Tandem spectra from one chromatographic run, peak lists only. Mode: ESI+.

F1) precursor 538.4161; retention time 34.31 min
521.1960 100
520.5002 45
505.1238 23
283.0378 13
477.4986 11
522.2542 9
506.0382 8
478.3483 6
460.2506 6
282.0764 5

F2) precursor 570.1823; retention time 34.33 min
521.1649 100
553.4772 37
373.1295 35
371.1242 29
552.4691 16
372.0824 11
509.5067 9
561.9477 9
520.2619 6
311.2802 4

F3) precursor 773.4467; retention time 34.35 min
184.0537 100
755.5737 60
715.5099 34
445.1974 25
717.3292 22
675.2781 22
659.3855 20
729.4242 18
668.5267 18
756.5858 18

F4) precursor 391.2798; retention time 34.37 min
279.0964 100
148.9535 86
261.0228 27
113.0692 25
166.9895 18
71.0939 6

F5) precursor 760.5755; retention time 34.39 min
183.9614 100
743.5637 40
219.1262 14
715.3733 12
575.5841 9
742.4330 9
617.3552 7
220.1654 6
505.2484 4
504.3118 4

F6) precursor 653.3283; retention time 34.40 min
447.1632 100
353.1828 66
391.1019 56
653.3276 51
117.0085 51
245.0903 44
383.1931 35
417.1532 24
323.1727 23
241.0590 19

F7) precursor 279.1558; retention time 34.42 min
149.0212 100
261.2174 26
243.2054 13
95.0843 11
135.1163 10
121.0988 10
179.0336 9

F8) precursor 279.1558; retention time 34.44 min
205.0929 100
261.2412 29
149.0077 22
167.0408 16
233.2148 12
251.1259 8
243.2199 7
219.1718 5
190.9990 4
165.1281 3

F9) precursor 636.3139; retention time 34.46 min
627.8373 100
619.4625 64
618.4037 62
550.9102 56
406.3235 29
592.2195 21
579.4992 20
576.3560 20
299.6759 18
184.0508 17

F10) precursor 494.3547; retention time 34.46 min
322.3422 100
340.3526 36
476.3428 15
494.3524 12
420.3177 10
155.0081 4

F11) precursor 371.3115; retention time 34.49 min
195.0332 100
111.0426 53
129.0529 44
101.0585 22
116.9665 21
147.0630 8
268.9462 8
310.9933 5
285.0062 5
329.0028 4

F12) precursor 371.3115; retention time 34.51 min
259.1170 100
241.1127 28
147.0133 21
129.0027 21
355.0120 11
328.9653 7
353.1133 3

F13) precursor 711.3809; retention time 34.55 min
653.3660 100
693.4875 38
651.0612 20
613.5081 17
591.5225 16
651.7020 15
694.4926 15
681.2134 11
666.9963 11
680.2874 10

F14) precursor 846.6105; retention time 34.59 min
661.5891 100
828.8214 15
787.5974 10
759.5402 8
564.2097 7
659.6812 6
662.2767 4
639.7819 4
803.5735 3
561.9777 3

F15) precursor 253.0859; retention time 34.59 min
168.9815 100
108.9251 79
229.9200 72
116.9664 62
195.0327 36
132.9611 26
239.9158 23
126.9351 18
150.9534 17
95.0843 17

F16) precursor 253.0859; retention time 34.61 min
195.0399 100
235.1509 81
210.9782 62
193.1042 38
207.2280 9
217.2506 8
177.0297 7
197.2142 5
169.0378 5
195.9286 4

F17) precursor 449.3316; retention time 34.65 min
431.5150 100
389.2313 54
430.8947 45
432.3230 43
242.9690 26
407.3963 25
393.3040 24
290.1577 23
391.3904 22
405.3040 21

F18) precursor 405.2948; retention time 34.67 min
149.0211 100
365.8941 14
229.9180 9
123.1146 6
109.0997 5
164.9183 4
137.1299 4
310.9196 4

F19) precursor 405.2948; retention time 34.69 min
261.0765 100
275.1620 69
127.1023 65
279.2193 61
387.3511 53
113.1489 45
293.2283 40
388.2623 22
289.0893 17
369.2306 11

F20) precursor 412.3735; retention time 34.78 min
312.2541 100
272.2319 17
255.1976 12
301.0649 9
356.2319 8
395.2483 5
394.2051 5
313.2835 5

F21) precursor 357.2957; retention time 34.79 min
316.8536 100
267.9640 36
326.8487 26
115.0374 17
227.9221 16
287.0030 5
237.9171 5
276.8119 5
317.8549 4
298.8424 3

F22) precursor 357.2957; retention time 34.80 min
245.0858 100
115.0192 30
132.9677 24
339.2260 21
227.1404 18
340.2428 10
113.1287 6
341.0239 5
313.0579 4
296.2784 3

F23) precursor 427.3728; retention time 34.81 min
111.0426 100
129.0529 74
101.0585 47
269.2068 9
147.0630 6
301.1342 4
318.8510 3

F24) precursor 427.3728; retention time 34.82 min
269.1121 100
287.1861 22
128.9825 11
409.2937 7
410.2122 5
111.0552 3

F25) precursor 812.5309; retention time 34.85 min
725.6136 100
207.9247 76
605.6813 63
627.6150 52
714.5801 46
753.6630 22
794.5479 13
752.3611 9
727.7067 9
795.6208 8

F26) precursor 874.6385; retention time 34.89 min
689.7644 100
787.5438 36
856.6455 11
754.6517 7
857.5905 5
815.7365 4
788.7759 4
786.1697 4
690.5745 4
789.8739 3

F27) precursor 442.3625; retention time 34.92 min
425.3384 100
369.2402 73
313.2030 63
424.2664 59
407.3214 38
357.2238 27
384.6824 25
406.2048 23
269.2295 22
382.2922 18

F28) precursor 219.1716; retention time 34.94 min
163.1534 100
177.1306 26
201.2188 24
203.2346 17
159.0542 14
164.0687 14
173.0146 11
123.1346 11
140.9299 9
99.0823 7

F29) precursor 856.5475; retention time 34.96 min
769.4703 100
856.5542 84
638.2707 15
184.0549 13
770.7529 7
797.8749 7
771.6825 7
838.6599 6
714.6277 6
544.7728 5

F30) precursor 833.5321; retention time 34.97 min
163.1095 100
219.1711 77
107.0478 63
486.2158 28
498.2159 24
184.0706 22
592.2563 21
213.0881 16
746.4711 12
380.1759 12

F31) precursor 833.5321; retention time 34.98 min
648.2499 100
592.2810 97
704.2939 50
746.6073 14
649.1285 4
355.1345 4
219.1391 4

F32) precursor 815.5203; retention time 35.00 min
505.2486 100
431.2401 53
797.6072 42
556.3121 36
184.0934 34
756.4034 30
798.5293 20
407.3606 19
630.6763 16
679.0725 15

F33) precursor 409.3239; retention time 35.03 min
391.2663 100
349.1038 48
392.3100 44
350.9730 28
337.3475 14
373.2501 12
365.1532 10
324.1248 9
297.1343 9
381.2714 9

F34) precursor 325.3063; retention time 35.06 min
257.2164 100
307.2479 83
69.0734 36
265.0961 24
267.1006 12
151.1811 12
279.2755 11
235.1833 11
137.1385 10
123.0787 10

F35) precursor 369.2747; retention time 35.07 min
327.0736 100
161.1303 63
147.1148 59
324.3216 57
135.1150 52
243.2071 33
109.0998 32
259.2384 29
233.2232 29
175.1458 27

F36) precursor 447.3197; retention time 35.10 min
429.4052 100
289.1015 87
431.1767 75
391.1124 74
141.0771 68
228.1055 34
229.1504 30
432.3396 29
307.1798 26
430.2886 24

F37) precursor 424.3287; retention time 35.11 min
368.2658 100
219.1711 65
206.1634 57
353.2426 47
409.3045 43
424.3267 33
312.2041 31
191.1402 20
203.1401 11
297.1806 9

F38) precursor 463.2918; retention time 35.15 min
445.3165 100
446.1671 63
407.1540 43
403.0725 30
327.1760 24
454.3714 19
417.3331 12
421.2527 8
427.1296 7
389.1859 7

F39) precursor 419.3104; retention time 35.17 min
275.1466 100
127.0974 50
293.1071 49
401.2566 32
297.1939 15
402.3768 13
149.0842 8
221.1329 6
361.4005 6
359.2619 6

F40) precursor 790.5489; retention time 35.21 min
605.5514 100
731.5675 26
772.6947 23
606.6126 13
591.4681 12
773.7319 11
719.4613 8
458.3525 7
747.3074 7
649.3257 7

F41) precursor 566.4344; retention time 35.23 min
369.3334 100
548.5065 30
549.3759 19
372.2215 11
508.2843 7
481.2396 6
522.2280 6
257.1665 5
531.4042 5
506.3083 5

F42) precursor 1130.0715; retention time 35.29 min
575.1669 100
1130.0732 63
1111.8134 42
547.2545 39
1043.5807 27
1070.6559 24
921.4005 24
745.6488 23
1122.0837 22
781.7307 19

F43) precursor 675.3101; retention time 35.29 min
675.3091 100
184.0708 12
469.1449 11
407.1903 2
367.1988 1
185.0745 1
311.1365 1

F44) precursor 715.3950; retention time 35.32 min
603.2709 100
715.3949 93
659.3322 27
547.2090 17

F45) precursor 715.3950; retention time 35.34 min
659.3495 100
603.3428 11
660.3364 4

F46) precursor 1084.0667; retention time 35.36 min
603.0181 100
1067.0612 49
997.4625 38
1051.7604 38
999.5320 30
575.0486 29
736.6090 26
1020.4292 25
722.1553 24
782.4011 19

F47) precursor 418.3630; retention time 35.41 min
401.3101 100
400.3058 28
345.2544 8
344.2413 7
383.2479 7
409.9152 6
360.1483 4
298.0518 3

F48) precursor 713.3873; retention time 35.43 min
655.4413 100
696.5280 85
695.0942 69
695.8949 60
653.2783 51
615.7156 44
628.3488 43
654.3740 38
686.4391 26
669.0723 23

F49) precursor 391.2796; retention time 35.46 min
279.0877 100
148.9412 87
260.9687 27
113.0445 26
166.9330 18
71.0682 7
373.2987 4

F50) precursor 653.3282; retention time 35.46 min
653.3275 100
597.2650 58
541.2033 12
283.1055 12
311.1363 10
367.1982 10
337.1877 6
281.1263 5
227.0435 3
313.1155 3

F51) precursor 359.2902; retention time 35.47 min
95.0843 100
109.0997 71
318.8518 39
123.1152 34
105.0685 30
97.0999 27
239.2332 20
137.1305 17
121.0631 14
328.8473 11

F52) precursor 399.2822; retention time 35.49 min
399.2824 100
199.0699 38
299.1577 13
111.0426 11
129.0529 9
381.3098 8
143.0083 5
101.0585 4
101.0948 4
98.9828 3

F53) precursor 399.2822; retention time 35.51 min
299.1364 100
255.1633 31
381.3311 21
199.0218 15
339.2838 4
129.1151 3
273.2732 3

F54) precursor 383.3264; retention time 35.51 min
383.3259 100
175.1093 14
365.3148 11
95.0843 8
189.1247 8
109.0998 7
135.1150 5
121.0631 4
157.0988 4
121.0994 4

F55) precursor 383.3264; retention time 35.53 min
365.3707 100
383.3299 31
323.3350 11
271.2584 9
366.4341 9
327.2398 9
175.1857 8
355.4102 7
325.3659 6
189.1762 5

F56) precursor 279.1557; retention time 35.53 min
149.0213 100
95.0840 21
261.2180 18
109.0998 14
243.2071 13
121.0992 11
119.0842 10
261.2512 10
261.1827 9

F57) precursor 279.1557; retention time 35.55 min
205.0208 100
261.1967 37
149.0142 22
166.9867 20
219.0589 10
243.1293 6
223.1376 6
233.2173 4
262.2595 4
211.0907 3

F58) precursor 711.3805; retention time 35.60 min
653.3779 100
613.6229 51
693.3450 50
694.3318 44
625.9364 25
651.2561 24
652.5314 18
626.9899 17
591.6183 15
668.1338 14

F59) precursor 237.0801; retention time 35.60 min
195.0334 100
116.9666 79
134.9768 10
237.0802 7

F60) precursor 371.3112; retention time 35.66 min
259.1237 100
355.0521 48
241.0485 32
328.9709 21
128.9693 21
147.0131 20
353.2153 11
354.2505 5

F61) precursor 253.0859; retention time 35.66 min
168.9815 100
229.9202 69
108.9251 64
116.9665 48
195.0331 39
132.9611 24
239.9155 20
192.9996 17
150.9535 17
126.9351 13

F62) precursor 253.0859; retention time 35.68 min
194.9743 100
235.1418 68
211.0154 68
193.0240 41
59.0854 31
217.1947 13
175.0901 9
207.2130 9
168.9412 9
225.2680 7

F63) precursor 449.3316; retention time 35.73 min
431.3241 100
389.1598 35
432.1904 24
391.2321 21
440.6513 19
393.3139 18
243.0147 18
386.0746 17
363.9658 15
373.6664 14

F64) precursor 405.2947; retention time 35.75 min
261.0860 100
275.1116 72
127.1260 56
247.1331 48
113.0582 42
293.1251 42
387.2865 38
141.1043 30
279.2023 29
289.2148 27

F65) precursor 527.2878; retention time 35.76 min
289.0977 100
395.2112 76
161.0606 73
123.0456 42
259.0875 36
321.1239 36
175.1124 31
143.0502 26
175.0760 25
145.0660 22

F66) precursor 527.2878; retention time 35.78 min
289.0550 100
321.1262 86
395.2262 46
495.3696 28
357.2750 13
509.3028 10
439.2509 10
510.4424 10
413.2542 10
259.0629 7

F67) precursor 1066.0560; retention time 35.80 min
546.0282 100
602.0516 15
138.0532 13
518.0356 9
574.0599 7
110.0585 7
156.0635 4

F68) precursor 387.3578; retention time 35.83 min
387.3572 100
287.2696 13
109.0998 10
95.0844 9
369.3468 9
149.1304 8
331.1262 8
175.1456 8
275.2335 7
219.2076 7

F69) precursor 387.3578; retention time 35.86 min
369.3112 100
287.2396 21
233.1774 19
261.1667 13
275.2177 11
221.2446 10
207.1997 10
219.2401 9
259.1923 9
273.2210 9

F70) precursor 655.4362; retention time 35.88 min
638.3637 100
655.4282 51
599.3428 47
637.4296 31
570.1539 17
596.4847 17
283.2938 16
581.0840 12
597.4499 12
598.3398 12

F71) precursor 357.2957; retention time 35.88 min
316.8541 100
267.9642 35
326.8492 23
227.9224 13
115.0375 12
237.9176 6
340.3244 5
317.8556 5
287.0019 5
298.8426 4

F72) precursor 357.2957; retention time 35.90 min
245.1377 100
115.0319 45
339.2868 30
132.9994 25
227.1343 18
340.3082 13
311.2013 5
313.0218 4
297.1275 4
321.3127 4

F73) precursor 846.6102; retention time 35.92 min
661.7252 100
759.6423 18
787.6130 17
828.4437 15
564.4191 9
790.4009 6
811.1854 6
761.2505 6
786.4717 6
783.8435 6

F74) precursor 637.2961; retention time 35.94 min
581.2344 100
525.1718 44
393.0809 21
337.0189 10
637.2940 10
184.0707 8
469.1113 6

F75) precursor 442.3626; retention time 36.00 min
425.3218 100
424.3873 53
382.3369 50
357.0137 37
384.3063 19
270.1815 18
368.6914 17
384.9891 16
379.7629 14
433.7770 13

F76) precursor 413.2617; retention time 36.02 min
301.0826 100
395.3118 81
269.2268 39
255.1817 30
273.1580 25
377.3030 15
353.3267 15
287.2912 14
312.9777 14
129.0264 14

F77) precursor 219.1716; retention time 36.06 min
145.1147 100
177.2233 71
201.0654 62
159.0300 29
143.1857 19
196.1008 18
149.1754 16
191.1741 13
134.1764 12
133.0767 11

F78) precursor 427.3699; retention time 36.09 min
111.0426 100
129.0530 85
101.0585 40
269.2071 18
147.0627 8
301.1364 5
315.1487 4
164.9190 4

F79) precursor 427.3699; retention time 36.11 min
269.1390 100
287.1710 24
128.9764 13
409.2780 8
410.3950 5
110.9476 3

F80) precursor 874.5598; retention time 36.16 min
689.7502 100
787.5782 51
865.2264 23
866.0323 17
856.4585 14
814.4827 8
838.5630 7
815.9166 7
844.8998 7
773.2871 7

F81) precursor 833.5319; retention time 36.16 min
184.0705 100
746.4680 55
219.1713 27
185.0739 10
163.1100 10
107.0479 7
613.3076 5
447.6890 4
359.7714 4
812.5455 4

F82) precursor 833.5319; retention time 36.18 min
770.5676 100
746.6392 94
648.4954 33
704.5135 22
760.4689 19
714.3484 19
592.3541 17
774.5844 13
816.7180 13
745.5969 12

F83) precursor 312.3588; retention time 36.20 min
294.2399 100
295.2004 43
267.1297 26
266.2941 18
284.0974 13
270.3404 13
252.1386 13
234.1772 13
178.1649 11
233.0715 11

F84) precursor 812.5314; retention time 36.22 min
725.4960 100
627.5894 99
605.5312 80
207.8723 80
714.6581 34
756.3555 21
794.4784 12
454.2534 8
594.3629 7
184.0362 6

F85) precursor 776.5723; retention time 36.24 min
591.6221 100
184.0196 67
758.5382 47
717.4645 27
759.5205 26
733.0210 15
720.4095 13
733.7000 11
392.3730 11
635.7495 9

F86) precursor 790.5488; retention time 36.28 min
605.5947 100
591.5522 16
772.5795 15
773.6455 13
747.5291 11
731.5020 10
692.7788 8
506.1747 5
732.9121 4
746.7194 3

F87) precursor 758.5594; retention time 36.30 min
184.0727 100
280.9910 32
503.0500 28
740.4565 21
429.1673 12
699.4773 10
355.1788 10
741.3218 8
430.1677 7
504.2465 6

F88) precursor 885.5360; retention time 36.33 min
184.0706 100
798.5026 14
283.0140 11
185.0738 10
341.2421 8
341.3002 5
398.9032 5
285.2178 4
825.3205 4
336.6637 4

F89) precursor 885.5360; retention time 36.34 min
625.6324 100
798.6108 35
867.9374 20
827.6459 18
341.3562 16
876.1901 15
800.7803 13
842.0792 12
850.5460 11
700.8203 11

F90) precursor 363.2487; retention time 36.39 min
247.0227 100
345.3170 23
99.0895 22
265.0814 21
149.0514 18
346.2675 7
319.1414 4
195.1551 4
305.2527 4
303.0222 3

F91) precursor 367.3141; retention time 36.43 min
308.9974 100
349.3076 56
340.1569 49
324.2276 6
350.3073 5
251.2165 5
309.8750 4
233.1618 4
123.0495 3

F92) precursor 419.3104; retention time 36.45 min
275.1033 100
127.1504 63
293.2370 49
401.2445 37
402.2737 18
149.0465 9
361.0720 9
297.1923 8
359.2011 8
221.1496 7

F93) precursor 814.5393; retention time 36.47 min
629.5747 100
796.6266 81
727.5459 56
716.6636 50
184.1084 34
797.6552 33
758.5436 32
729.6207 24
436.2766 21
754.8136 18

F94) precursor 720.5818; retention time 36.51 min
183.9971 100
605.6578 14
702.6704 10
703.4878 8
535.6443 7
579.6312 6
660.6317 5
684.3427 5
662.3947 4
622.3506 3

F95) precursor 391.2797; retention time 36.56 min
279.1368 100
148.9962 89
113.0904 26
261.0720 20
167.0066 15
260.2422 4
278.3481 4
373.2301 3

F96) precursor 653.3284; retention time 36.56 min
447.1631 100
353.1826 61
391.1017 52
653.3271 50
117.0085 46
245.0902 39
383.1931 33
323.1726 23
417.1531 21
241.0590 18

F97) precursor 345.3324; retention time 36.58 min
327.3255 100
93.0196 92
253.3077 9
328.2397 5
183.1700 3

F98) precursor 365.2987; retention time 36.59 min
365.2988 100
203.0510 5
109.0994 3
185.0388 3
95.0843 3
323.2013 2
267.2838 2
163.1477 2
347.3395 2
213.7745 2

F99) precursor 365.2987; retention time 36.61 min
347.2673 100
348.2407 38
307.2000 22
305.1028 21
321.3515 12
329.2613 12
331.2884 11
291.2075 10
248.2737 9
303.1196 9

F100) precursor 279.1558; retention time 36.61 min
149.0213 100
109.0997 15
261.2155 15
179.0326 11
95.0846 11
135.1153 11
201.0435 11
121.0994 9

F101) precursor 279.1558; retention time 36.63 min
205.0800 100
261.2553 67
149.0269 23
167.0769 21
165.0382 9
221.2318 9
262.1232 7
179.1609 7
215.1977 7
217.1477 6

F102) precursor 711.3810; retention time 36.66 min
653.3828 100
693.5250 19
447.3120 10
621.4895 8
613.0570 7
651.4031 6
613.7738 6
523.2156 4
626.4189 3
667.2080 3

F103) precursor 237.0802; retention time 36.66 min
116.9666 100
195.0333 92
134.9768 11
237.0806 4
152.9872 3

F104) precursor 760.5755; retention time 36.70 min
184.0286 100
742.6764 23
575.5526 11
725.3478 8
743.6254 6
675.3680 5
701.5458 4
281.0954 4
504.2689 4
505.2174 4

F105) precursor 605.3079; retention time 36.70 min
605.3061 100
399.1428 20
225.0642 10
269.1263 10
337.1879 6
335.1727 5
279.1106 4
281.1263 2
95.0844 1
161.0938 1

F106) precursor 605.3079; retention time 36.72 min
399.1518 100
225.0255 17
337.1310 16
269.1162 16
279.1083 10
335.1749 8
399.8118 6
281.1063 4
161.1429 4
587.4875 4

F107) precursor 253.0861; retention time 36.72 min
108.9252 100
168.9816 72
116.9665 61
229.9204 47
195.0332 32
132.9612 27
109.0997 16
126.9355 15
138.9909 14
239.9167 13

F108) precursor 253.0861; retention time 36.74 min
195.0181 100
210.9329 84
235.1368 76
193.0255 54
217.2183 21
206.9835 13
197.1699 10
177.0306 9
135.0992 7
169.0862 6

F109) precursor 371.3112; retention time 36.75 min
195.0333 100
116.9665 15
329.0027 10
310.9925 9
268.9462 8
353.0392 5

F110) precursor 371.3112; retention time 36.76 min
259.1515 100
328.9732 63
241.0919 40
355.0224 29
146.9788 25
128.9445 23
353.0816 21
194.9784 12
294.9330 9
311.0438 6

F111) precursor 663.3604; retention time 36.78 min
605.3060 100
184.0707 38
495.2592 17
551.3203 14
527.2936 11
185.0739 5
399.1415 4
607.3867 4

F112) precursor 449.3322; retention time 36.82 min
431.2830 100
389.2928 34
393.1581 28
432.4023 27
391.3016 24
386.3536 17
419.4382 13
403.3667 12
433.2166 11
379.3376 11

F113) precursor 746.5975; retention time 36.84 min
184.0102 100
605.6906 28
728.4969 11
729.5232 10
547.3492 7
703.5583 4
648.5563 4
561.5691 4
687.4569 4
473.4156 4

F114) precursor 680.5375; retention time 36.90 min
500.4818 100
262.2265 80
518.5417 44
502.5842 13
663.5258 11
622.5715 7
662.4299 6
621.3929 6
671.8005 5
488.5617 5

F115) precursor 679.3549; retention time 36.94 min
662.5335 100
661.3887 98
621.3762 67
619.5838 26
635.3546 15
184.0155 15
603.9673 13
605.5391 12
594.1772 12
613.5204 11

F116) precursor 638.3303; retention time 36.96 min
582.2375 100
526.1760 30
581.2331 14
621.3002 12
525.1724 11
393.0800 10
394.0836 9
337.0189 3

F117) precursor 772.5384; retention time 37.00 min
183.9492 100
754.5454 63
729.5118 14
713.4319 12
755.5664 10
504.3087 5
687.1830 5
736.7040 5
631.5652 5
714.4603 5

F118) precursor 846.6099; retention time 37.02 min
184.0708 100
663.4835 16
787.4861 13
661.5934 12
128.9527 8
396.4580 7
585.8666 7
711.0118 7
384.2281 6
206.2155 6

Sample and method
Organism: Homo sapiens
MS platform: LTQ Orbitrap Velos
Preparation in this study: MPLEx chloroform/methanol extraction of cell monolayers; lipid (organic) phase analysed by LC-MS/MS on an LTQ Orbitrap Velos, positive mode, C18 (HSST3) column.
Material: cultured lung cells, lipid extract
Extract: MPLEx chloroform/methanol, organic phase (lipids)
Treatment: pandemic H1N1 influenza virus (Cal04)
Strain: Calu-3
Method: lipidomics LC-MS/MS, positive mode, C18 column, LTQ Orbitrap Velos
Time: 0 h
Project: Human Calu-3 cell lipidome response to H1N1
